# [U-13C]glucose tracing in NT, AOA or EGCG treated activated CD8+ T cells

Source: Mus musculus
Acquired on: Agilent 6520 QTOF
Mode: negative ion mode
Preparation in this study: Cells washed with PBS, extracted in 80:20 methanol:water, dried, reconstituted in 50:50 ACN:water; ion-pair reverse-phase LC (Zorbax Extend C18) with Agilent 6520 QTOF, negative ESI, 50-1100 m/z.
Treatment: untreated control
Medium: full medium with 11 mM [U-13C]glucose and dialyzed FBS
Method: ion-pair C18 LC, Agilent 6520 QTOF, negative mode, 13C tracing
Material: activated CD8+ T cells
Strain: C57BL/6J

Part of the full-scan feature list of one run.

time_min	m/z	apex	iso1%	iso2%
5.94	804.452	4.6e3	-	-
5.94	278.830	1.5e4	-	-
5.94	276.833	1.2e4	-	-
5.94	280.827	7.6e3	-	-
5.94	512.664	6.5e3	-	-
5.94	336.789	6.3e3	-	-
5.94	394.748	5.4e3	-	-
5.94	338.787	4.6e3	-	-
5.94	286.862	1.1e4	-	-
5.94	288.859	1.0e4	-	-
5.94	228.904	7.2e3	-	-
5.94	218.874	6.9e3	-	-
5.94	220.872	6.5e3	-	-
5.95	102.957	4.2e4	-	-
5.95	104.954	1.4e4	-	-
5.95	296.890	1.3e4	-	-
5.95	228.902	1.0e4	-	-
5.95	298.888	8.9e3	-	-
5.95	230.900	7.7e3	-	-
5.95	492.822	4.6e3	-	-
5.95	500.852	8.0e3	-	-
5.95	364.878	7.7e3	-	-
5.95	432.866	7.3e3	-	-
5.95	170.944	5.4e3	-	-
5.95	502.850	5.2e3	-	-
5.95	366.876	4.8e3	-	-
5.96	238.931	2.2e4	-	-
5.96	306.919	2.1e4	5	33
5.96	374.907	1.5e4	-	-
5.96	568.840	7.5e3	-	-
5.96	240.929	7.1e3	-	-
5.96	636.828	6.0e3	-	-
5.96	704.815	6.0e3	26	-
5.96	772.803	5.3e3	28	66
5.96	376.905	4.9e3	-	-
5.96	570.838	4.8e3	-	-
5.96	638.826	4.6e3	-	-
5.96	442.894	1.6e4	7	32
5.96	510.882	1.5e4	9	35
5.96	578.869	1.5e4	11	35
5.96	646.857	1.3e4	13	36
5.97	782.832	1.1e4	22	37
5.97	986.796	4.6e3	38	44
5.97	714.845	1.2e4	20	39
5.98	850.820	7.7e3	-	-
5.99	918.808	6.3e3	38	38
6.05	725.878	6.0e3	-	-
6.07	453.927	6.5e3	-	-
6.08	861.853	5.3e3	-	-
6.09	588.899	7.3e4	-	-
6.09	657.891	5.6e3	-	-
6.11	589.902	8.0e3	42	-
6.12	792.862	4.2e4	-	-
6.12	996.825	1.7e4	21	-
6.12	1064.813	1.3e4	-	-
6.12	758.869	8.7e3	-	-
6.12	1200.789	8.7e3	-	-
6.12	521.916	6.6e3	43	-
6.12	1336.766	4.7e3	36	-
6.12	656.886	4.8e4	-	-
6.12	724.874	4.4e4	-	-
6.12	860.850	3.2e4	15	-
6.12	928.838	2.4e4	19	-
6.12	1268.777	6.3e3	-	-
6.13	894.844	9.7e3	20	12
6.13	1030.821	7.1e3	-	-
6.13	826.857	1.2e4	-	-
6.13	962.832	8.3e3	22	12
6.13	1132.801	1.1e4	-	-
6.13	1098.808	6.2e3	-	-
6.13	793.867	5.9e3	50	-
6.15	1166.796	5.0e3	-	-
6.16	725.879	6.0e3	-	-
6.21	453.989	8.7e3	17	-
6.21	966.003	6.2e3	-	-
6.22	182.043	7.5e3	13	-
6.22	250.030	4.9e3	-	-
6.22	657.953	1.1e4	-	-
6.22	521.976	9.1e3	-	-
6.22	386.004	8.4e3	16	9
6.23	589.963	1.0e4	-	-
6.23	725.940	8.8e3	-	-
6.23	793.928	8.2e3	-	-
6.23	318.017	7.0e3	15	11
6.23	861.913	7.8e3	-	-
6.24	997.890	4.8e3	-	-
6.26	792.862	3.9e4	15	-
6.26	1064.813	1.1e4	27	-
6.26	826.856	9.3e3	-	-
6.26	1132.801	9.2e3	-	-
6.26	962.833	6.6e3	21	11
6.26	1030.820	5.3e3	-	-
6.26	724.874	4.3e4	-	-
6.26	996.825	1.5e4	-	-
6.26	894.844	8.2e3	-	-
6.26	758.869	7.9e3	15	-
6.26	1200.788	6.5e3	-	-
6.26	1268.775	4.9e3	-	-
6.26	860.849	3.0e4	-	-
6.26	928.837	2.0e4	-	-
6.26	249.964	5.9e3	-	-
6.27	452.923	7.9e4	-	-
6.27	968.343	4.7e3	-	-
6.28	384.936	7.7e4	8	3
6.28	520.911	7.5e4	9	-
6.28	1002.336	4.8e3	30	-
6.28	112.986	2.6e5	3	1
6.28	316.948	1.0e5	6	2
6.28	180.973	4.5e4	-	-
6.28	589.901	7.4e3	40	-
6.28	1143.821	7.0e3	24	-
6.28	866.361	5.6e3	21	-
6.28	832.367	5.1e3	19	-
6.29	248.961	1.2e5	-	-
6.29	667.907	2.4e4	13	9
6.29	735.895	1.9e4	14	9
6.29	871.870	1.5e4	20	11
6.29	939.857	1.3e4	23	12
6.29	1007.845	1.0e4	23	12
6.29	1075.834	8.0e3	25	12
6.29	453.926	6.7e3	-	-
6.29	900.355	6.0e3	26	7
6.29	934.350	5.7e3	24	-
6.29	1211.809	5.5e3	29	16
6.29	531.932	2.3e4	11	-
6.29	599.919	2.3e4	13	9
6.29	327.969	2.1e4	9	6
6.29	803.882	1.6e4	15	11
6.29	395.957	2.3e4	10	7
6.29	463.944	2.0e4	11	-
6.30	814.903	4.6e3	23	15
6.30	191.994	4.0e4	5	6
6.30	259.982	1.4e4	10	6
6.30	746.916	4.9e3	22	16
6.30	882.891	4.8e3	19	16
6.31	124.007	4.5e4	4	5
6.31	187.091	3.4e4	-	-
6.31	181.070	1.1e4	8	-
6.31	301.084	6.6e3	-	-
6.32	495.964	4.9e3	-	-
6.32	563.951	4.6e3	15	-
6.33	156.027	6.4e3	-	-
6.33	359.989	5.2e3	13	-
6.35	684.831	5.3e3	-	-
6.35	458.888	8.7e3	7	-
6.35	616.844	6.8e3	-	-
6.35	548.858	6.6e3	-	-
6.35	526.876	5.6e3	-	-
6.35	390.901	1.1e4	6	-
6.36	231.081	5.2e4	2	3
6.36	118.041	1.7e4	-	-
6.36	322.914	1.4e4	5	-
6.36	185.076	1.3e5	-	-
6.36	92.034	3.6e4	-	-
6.36	123.048	1.6e4	-	-
6.36	149.055	8.3e3	-	-
6.36	600.828	4.6e3	-	-
6.37	167.065	1.6e4	-	-
6.37	61.021	7.9e3	-	-
6.37	184.072	7.8e3	-	-
6.37	105.037	7.7e3	-	-
6.37	74.024	6.8e3	-	-
6.37	254.926	2.0e4	4	-
6.37	464.853	7.8e3	-	-
6.37	532.841	6.4e3	-	-
6.37	396.866	6.9e3	-	-
6.38	606.796	5.1e3	-	-
6.38	374.886	5.3e3	-	-
6.39	328.879	7.5e3	-	-
6.39	470.820	6.3e3	-	-
6.39	232.944	1.4e4	-	-
6.39	352.903	8.1e3	-	-
6.39	164.957	5.0e4	-	-
6.39	306.899	8.9e3	-	-
6.39	448.839	7.7e3	-	-
6.39	538.808	6.4e3	-	-
6.39	522.793	6.4e3	-	-
6.40	284.915	2.1e4	-	-
6.40	426.856	7.9e3	-	-
6.40	642.750	6.4e3	-	-
6.40	266.905	5.1e3	-	-
6.40	620.769	1.1e4	5	-
6.40	500.810	9.6e3	-	-
6.40	358.869	8.5e3	-	-
6.40	762.709	6.6e3	-	-
6.40	658.767	4.7e3	-	-
6.41	598.786	1.7e4	-	-
6.41	478.828	1.3e4	-	-
6.41	740.727	8.8e3	7	-
6.41	404.874	6.8e3	-	-
6.41	216.928	5.5e4	-	-
6.41	576.804	2.5e4	3	5
6.41	198.917	1.8e4	-	-
6.41	636.785	4.8e3	17	-
6.41	587.796	4.6e3	-	-
6.42	96.970	2.1e5	0	1
6.42	78.959	3.2e4	-	-
6.42	336.887	3.0e4	-	-
6.42	456.846	2.5e4	-	-
6.42	434.864	1.8e4	-	-
